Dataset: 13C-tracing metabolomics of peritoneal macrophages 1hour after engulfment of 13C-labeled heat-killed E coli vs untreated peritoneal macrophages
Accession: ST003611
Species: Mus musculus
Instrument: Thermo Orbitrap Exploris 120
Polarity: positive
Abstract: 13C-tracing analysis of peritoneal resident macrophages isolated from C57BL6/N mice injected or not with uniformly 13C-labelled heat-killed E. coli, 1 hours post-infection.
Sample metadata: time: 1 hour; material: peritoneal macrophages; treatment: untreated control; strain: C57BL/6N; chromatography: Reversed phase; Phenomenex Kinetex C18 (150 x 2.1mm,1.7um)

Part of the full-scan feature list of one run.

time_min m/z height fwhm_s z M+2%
3.72 398.842 2.9e5 2 - -
3.72 836.544 2.7e5 6 1 -
3.72 791.562 2.4e5 1 - -
3.72 385.333 2.0e5 1 - -
3.72 78.175 1.9e5 1 - -
3.72 81.395 1.8e5 2 - -
3.72 701.560 1.0e5 1 - -
3.72 818.606 9.7e4 5 - -
3.72 382.927 8.7e4 1 - -
3.73 718.539 1.1e6 5 1 -
3.73 413.266 8.0e5 4 1 -
3.73 810.601 5.7e5 8 - -
3.73 221.994 5.2e5 3 - -
3.73 788.544 2.7e5 6 1 -
3.73 838.560 2.4e5 1 1 -
3.73 689.560 1.8e5 2 - -
3.73 815.692 1.6e5 2 - -
3.73 133.033 9.2e5 1 - -
3.73 354.932 8.1e5 3 - -
3.73 74.531 4.3e5 2 - -
3.73 265.132 4.1e5 2 - -
3.73 377.765 3.7e5 2 - -
3.73 357.301 3.3e5 5 - -
3.73 721.558 1.7e5 2 - -
3.74 112.517 1.3e6 4 - -
3.74 83.536 1.3e6 1 - -
3.74 145.954 1.2e6 2 - -
3.74 91.006 1.2e6 2 - -
3.74 91.009 1.0e6 3 - -
3.74 113.518 8.7e5 3 - -
3.74 83.038 8.6e5 2 - -
3.74 435.306 7.5e5 4 2 -
3.74 177.981 7.0e5 1 - -
3.74 128.019 6.6e5 1 - -
3.74 383.789 6.4e5 2 2 -
3.74 83.039 5.9e5 2 - -
3.74 806.570 5.1e5 8 1 -
3.74 74.032 4.9e5 2 - -
3.74 102.553 4.8e5 1 - -
3.74 102.509 4.3e5 3 - -
3.74 92.006 3.4e5 2 - -
3.74 285.645 3.3e5 1 - -
3.74 189.489 3.1e5 2 - -
3.74 169.984 3.0e5 2 - -
3.74 133.031 2.9e5 2 - -
3.74 398.278 2.5e5 2 - -
3.74 114.518 2.3e5 1 - -
3.74 120.026 1.2e6 3 - -
3.74 143.981 1.1e6 3 - -
3.74 228.008 9.6e5 3 - -
3.74 157.988 8.2e5 2 - -
3.74 131.035 7.0e5 2 - -
3.74 69.994 5.4e5 3 - -
3.74 208.015 5.2e5 2 - -
3.74 332.916 4.5e5 1 - -
3.74 79.997 3.9e5 2 - -
3.74 246.161 3.9e5 1 - -
3.74 206.018 3.4e5 6 - -
3.74 92.005 3.2e5 4 - -
3.74 264.132 3.1e5 1 - -
3.74 390.773 3.1e5 1 - -
3.74 142.984 3.1e5 1 - -
3.74 174.957 3.0e5 2 - -
3.74 134.032 2.3e5 1 - -
3.74 181.014 1.1e6 2 - -
3.74 117.960 1.1e6 7 - -
3.74 185.997 1.0e6 3 - -
3.74 133.033 9.4e5 1 - -
3.74 158.972 9.2e5 2 - -
3.74 78.999 9.2e5 3 - -
3.74 786.602 9.1e5 4 1 -
3.74 92.504 8.1e5 3 - -
3.74 101.012 7.7e5 4 - -
3.74 746.606 7.6e5 4 1 -
3.74 91.028 7.3e5 2 - -
3.74 814.688 6.5e5 5 - -
3.74 163.965 6.3e5 2 - -
3.74 772.586 6.1e5 4 1 -
3.74 747.574 6.1e5 5 - -
3.74 332.911 5.6e5 2 - -
3.74 190.978 5.4e5 2 - -
3.74 84.081 5.1e5 2 - -
3.74 720.555 5.0e5 4 - -
3.74 450.727 4.6e5 2 - -
3.74 291.885 4.5e5 4 - -
3.74 84.960 4.5e5 2 - -
3.74 255.939 4.4e5 2 - -
3.74 787.669 4.3e5 4 - -
3.74 145.981 3.9e5 2 - -
3.74 433.807 3.7e5 2 - -
3.74 480.714 3.7e5 2 - -
3.74 766.575 3.3e5 3 - -
3.74 436.805 3.3e5 2 - -
3.74 144.989 3.2e5 1 - -
3.74 291.890 3.2e5 1 - -
3.74 720.591 2.8e5 3 - -
3.74 152.047 2.7e5 2 - -
3.75 108.518 1.2e6 4 - -
3.75 286.892 1.2e6 2 - -
3.75 119.528 1.2e6 3 - -
3.75 784.586 8.9e5 3 1 -
3.75 327.919 8.4e5 3 - -
3.75 398.761 8.0e5 2 - -
3.75 123.049 7.8e5 2 - -
3.75 808.585 7.4e5 8 1 -
3.75 254.148 7.3e5 3 - -
3.75 788.618 7.2e5 4 1 -
3.75 307.900 6.5e5 2 - -
3.75 102.533 6.5e5 2 - -
3.75 163.491 6.2e5 3 - -
3.75 120.526 5.5e5 2 - -
3.75 79.018 5.5e5 1 - -
3.75 154.486 5.4e5 4 - -
3.75 718.575 5.3e5 4 1 -
3.75 211.010 5.1e5 2 - -
3.75 421.227 4.6e5 2 - -
3.75 421.278 4.4e5 4 - -
3.75 144.957 4.3e5 2 - -
3.75 352.793 4.3e5 4 - -
3.75 101.010 4.2e5 5 - -
3.75 467.706 3.9e5 2 - -
3.75 731.607 3.7e5 4 - -
3.75 334.912 3.7e5 1 - -
3.75 811.604 3.5e5 5 - -
3.75 794.606 3.4e5 5 - -
3.75 92.522 3.2e5 2 - -
3.75 410.761 2.9e5 2 - -
3.75 744.590 2.9e5 2 - -
3.75 208.039 2.8e5 2 - -
3.75 198.085 2.5e5 2 - -
3.75 290.887 2.5e5 3 - -
3.75 371.265 1.2e6 2 2 -
3.75 385.754 1.2e6 2 2 -
3.75 391.778 9.2e5 2 - -
3.75 399.265 8.7e5 2 - -
3.75 70.013 8.2e5 3 - -
3.75 130.035 7.5e5 3 - -
3.75 401.761 7.4e5 3 2 -
3.75 82.022 6.7e5 3 - -
3.75 312.943 5.5e5 5 - -
3.75 131.022 4.9e5 4 - -
3.75 121.023 4.8e5 3 - -
3.75 119.515 4.6e5 3 - -
3.75 406.250 4.5e5 2 - -
3.75 139.018 4.4e5 3 - -
3.75 242.011 3.7e5 4 - -
3.75 331.914 3.6e5 3 - -
3.75 98.961 3.1e5 3 - -
3.75 134.530 2.9e5 2 - -
3.75 77.500 2.8e5 2 - -
3.75 261.465 2.5e5 2 - -
3.75 289.927 2.4e5 2 - -
3.76 354.136 7.2e5 4 - -
3.76 174.999 5.5e5 3 - -
3.76 436.303 5.2e5 2 - -
3.76 118.029 4.9e5 2 - -
3.76 787.391 4.9e5 4 2 -
3.76 401.747 4.8e5 5 - -
3.76 508.376 4.5e5 4 - -
3.76 444.257 4.5e5 3 - -
3.76 426.319 3.7e5 3 - -
3.76 336.278 3.5e5 3 - -
3.76 407.257 3.3e5 1 - -
3.76 472.246 3.1e5 2 - -
3.76 392.762 2.7e5 1 - -
3.76 108.023 9.7e5 8 - -
3.76 104.031 8.1e5 3 - -
3.76 131.023 5.9e5 4 - -
3.76 119.514 5.7e5 4 - -
3.76 432.764 5.4e5 4 - -
3.77 386.732 1.0e6 5 2 -
3.77 184.485 9.9e5 3 - -
3.77 352.291 9.7e5 4 - -
3.77 281.651 7.1e5 3 - -
3.77 398.340 6.3e5 2 - -
3.77 470.238 5.7e5 5 - -
3.77 402.735 5.6e5 6 - -
3.77 422.237 3.6e5 6 - -
3.77 370.355 3.2e5 7 - -
3.77 414.281 3.1e5 5 - -
3.77 117.026 2.6e5 1 - -
3.77 431.756 7.6e5 5 2 -
3.77 163.984 5.6e5 5 - -
3.77 398.766 4.8e5 4 - -
3.77 524.929 4.7e5 2 - -
3.77 414.756 4.5e5 2 - -
3.77 430.748 4.1e5 5 2 -
3.77 392.743 4.0e5 5 - -
3.77 129.525 3.4e5 1 - -
3.77 234.459 2.9e5 6 - -
3.77 401.768 2.8e5 2 - -
3.78 149.988 1.1e6 4 - -
3.78 400.748 9.3e5 5 - -
3.78 419.756 6.2e5 4 - -
3.78 379.251 5.6e5 3 2 -
3.78 790.560 5.4e5 2 - -
3.78 762.528 4.2e5 5 - -
3.78 478.329 3.9e5 5 - -
3.78 413.756 3.9e5 4 - -
3.78 427.298 3.1e5 4 - -
3.78 206.014 1.9e5 2 - -
3.78 443.256 9.6e5 3 - -
3.78 169.977 9.6e5 7 - -
3.78 415.261 9.3e5 4 2 -
3.78 418.748 7.8e5 6 2 -
3.78 445.735 7.5e5 4 2 -
3.78 786.890 7.0e5 4 - -
3.78 378.735 6.9e5 4 2 -
3.78 401.245 6.8e5 4 - -
3.78 389.727 6.0e5 4 2 -
3.78 433.735 5.9e5 3 - -
3.78 182.979 5.9e5 3 - -
3.78 466.705 5.3e5 4 - -
3.78 471.747 5.0e5 3 - -
3.78 429.241 4.8e5 4 - -
3.78 133.975 3.6e5 6 - -
3.78 407.791 3.3e5 3 - -
3.78 182.992 2.8e5 5 - -
3.78 399.740 9.0e5 5 2 -
3.78 449.726 8.2e5 4 - -
3.78 329.919 7.0e5 4 - -
3.78 139.041 6.3e5 5 - -
3.78 413.780 6.1e5 3 - -
3.78 429.213 5.8e5 3 - -
3.78 414.254 5.5e5 4 - -
3.78 128.951 5.1e5 4 - -
3.78 117.024 4.6e5 3 - -
3.78 484.268 3.8e5 5 - -
3.78 842.446 3.1e5 3 - -
3.78 480.722 3.0e5 3 - -
3.78 405.824 2.0e5 4 - -
3.79 137.987 9.8e5 6 - -
3.79 97.969 8.8e5 6 - -
3.79 422.743 8.6e5 4 2 -
3.79 408.727 7.5e5 4 2 -
3.79 175.492 7.2e5 7 - -
3.79 421.735 7.1e5 4 - -
3.79 420.764 6.9e5 6 2 -
3.79 446.743 4.0e5 5 2 -
3.79 442.313 3.6e5 2 - -
3.79 420.277 3.3e5 6 - -
3.79 172.006 7.9e5 8 - -
3.79 471.246 7.8e5 5 - -
3.79 246.862 6.9e5 5 - -
3.79 206.020 6.7e5 6 - -
3.79 479.713 5.6e5 4 - -
3.79 403.743 4.3e5 5 - -
3.79 443.757 4.3e5 7 - -
3.79 470.739 4.3e5 5 - -
3.79 386.751 3.4e5 4 - -
3.79 164.994 2.2e5 4 - -
3.80 142.959 9.6e5 6 - -
3.80 421.771 4.7e5 5 - -
3.80 450.228 4.6e5 5 - -
3.80 122.964 4.2e5 5 - -
3.80 433.298 3.8e5 4 - -
3.80 119.536 3.2e5 7 - -
3.80 133.033 3.1e5 2 - -
3.80 115.979 2.8e5 6 - -
3.80 140.991 2.5e5 2 - -
3.80 433.819 2.2e5 3 - -
3.80 129.536 8.8e5 2 - -
3.80 359.819 7.9e5 5 - -
3.80 441.811 6.4e5 4 - -
3.80 155.987 5.7e5 6 - -
3.80 303.904 5.2e5 4 - -
3.80 459.246 4.4e5 7 - -
3.80 498.205 3.3e5 3 - -
3.80 318.792 2.9e5 4 - -
3.80 224.992 2.0e5 7 - -
3.81 288.889 4.5e5 3 - -
3.81 264.873 3.6e5 4 - -
3.81 177.980 3.3e5 4 - -
3.81 391.743 2.5e5 2 - -
3.81 261.465 2.4e5 7 - -
3.81 90.005 1.2e6 7 - -
3.81 200.000 1.1e6 8 - -
3.81 183.982 8.2e5 5 - -
3.81 107.020 7.8e5 7 - -
3.81 107.518 6.8e5 4 - -
3.81 168.999 4.8e5 8 - -
3.81 259.894 4.2e5 4 - -
3.81 247.943 4.0e5 6 - -
3.81 464.723 2.6e5 2 - -
3.81 420.257 2.6e5 2 - -
3.81 252.401 2.2e5 3 - -
3.82 119.029 8.9e5 5 - -
3.82 213.946 6.6e5 7 - -
3.82 213.983 5.1e5 2 - -
3.82 129.979 4.9e5 6 - -
3.82 300.921 4.4e5 5 - -
3.82 203.022 4.2e5 6 - -
3.82 277.860 4.1e5 5 - -
3.82 313.929 3.9e5 7 - -
3.82 170.961 3.7e5 1 - -
3.82 72.937 2.8e5 6 - -
3.82 364.798 2.2e5 3 - -
3.82 158.972 1.6e5 5 - -
3.82 114.964 1.2e6 7 - -
3.82 157.974 8.6e5 6 - -
3.82 112.528 8.6e5 7 - -
3.82 165.983 8.5e5 7 - -
3.82 295.871 3.6e5 4 - -
3.82 77.001 3.6e5 5 - -
3.82 193.504 3.4e5 5 - -
3.82 505.749 2.9e5 4 - -
3.82 170.488 2.9e5 2 - -
3.82 306.903 2.8e5 3 - -
3.82 203.971 2.8e5 2 - -
3.82 290.913 2.7e5 2 - -
3.82 126.030 1.7e5 4 - -
3.83 199.975 1.2e6 2 - -
3.83 131.035 9.4e5 2 - -
3.83 99.514 7.6e5 6 - -
3.83 98.016 7.5e5 3 - -
3.83 140.951 5.9e5 7 - -
3.83 172.977 5.5e5 11 - -
3.83 320.884 5.0e5 2 - -
3.83 201.976 4.6e5 2 - -
3.83 299.913 4.5e5 4 - -
3.83 184.989 4.2e5 5 - -
3.83 127.972 4.1e5 7 - -
3.83 280.915 3.4e5 3 - -
3.83 276.897 3.1e5 3 - -
3.83 152.489 2.6e5 2 - -
3.83 115.527 2.6e5 3 - -
3.83 140.981 2.2e5 4 - -
3.83 129.524 2.0e5 5 - -
3.83 131.535 1.9e5 2 - -
3.83 196.017 1.3e6 6 - -
3.83 178.991 1.1e6 12 - -
3.83 105.016 7.2e5 9 - -
3.83 117.530 6.5e5 6 - -
3.83 196.994 5.0e5 5 - -
3.83 96.515 4.7e5 7 - -
3.83 181.993 4.7e5 4 - -
3.83 272.914 4.0e5 5 - -
3.83 67.996 3.9e5 3 - -
3.83 131.023 3.1e5 3 - -
3.83 177.981 3.1e5 1 - -
3.83 70.013 2.7e5 3 - -
3.83 304.892 2.6e5 2 - -
3.83 234.957 2.5e5 13 - -
3.83 193.999 2.4e5 2 - -
3.83 173.959 2.1e5 3 - -
3.83 345.931 2.0e5 2 - -
3.83 355.876 2.0e5 4 - -
3.83 187.984 1.9e5 3 - -
3.83 69.495 1.4e5 1 - -
3.83 125.530 8.6e5 8 - -
3.83 150.996 5.2e5 7 - -
3.83 241.884 4.9e5 3 - -
3.83 96.961 4.5e5 6 - -
3.83 396.903 4.4e5 3 - -
3.83 105.520 4.0e5 3 - -
3.83 100.932 4.0e5 2 - -
3.83 199.029 3.3e5 13 - -
3.83 199.949 3.3e5 2 - -
3.83 138.980 2.7e5 4 - -
3.83 311.134 2.5e5 4 - -
3.83 142.967 1.6e5 5 - -
3.84 117.026 5.4e5 3 - -
3.84 160.970 3.5e5 9 - -
3.84 141.955 3.1e5 2 - -
3.84 74.096 2.8e5 5 - -
3.84 142.956 2.6e5 4 - -
3.84 221.994 2.6e5 3 - -
3.84 160.984 2.3e5 2 - -
3.84 150.988 1.6e5 4 - -
3.84 137.038 6.3e5 6 - -
3.84 181.996 5.3e5 6 - -
3.84 161.494 5.1e5 3 - -
3.84 113.519 3.6e5 4 - -
3.84 247.468 2.7e5 2 - -
3.84 78.501 2.2e5 4 - -
3.85 96.011 2.9e5 4 - -
3.85 166.004 2.6e5 5 - -
3.85 147.971 2.6e5 3 - -
3.85 119.517 2.5e5 5 - -
3.85 202.509 2.4e5 4 - -
3.85 98.016 5.6e5 2 - -
3.85 310.162 4.2e5 6 - -
3.85 154.979 3.4e5 5 - -
3.85 172.991 1.7e5 4 - -
3.85 433.735 1.6e5 2 - -
3.85 263.908 1.5e5 2 - -
3.85 336.803 1.4e5 2 - -
3.86 138.480 8.3e5 6 - -
3.86 166.991 4.3e5 7 - -
3.86 173.001 2.6e5 2 - -
3.86 92.504 2.2e5 4 - -
3.86 102.509 2.0e5 2 - -
3.86 149.940 1.7e5 7 - -
3.86 102.533 1.4e5 6 - -
3.86 149.988 1.0e6 3 - -
3.86 125.964 5.1e5 7 - -
3.86 154.994 5.1e5 7 - -
3.86 191.001 3.5e5 2 - -
3.86 133.975 2.5e5 5 - -
3.86 173.030 2.5e5 16 - -
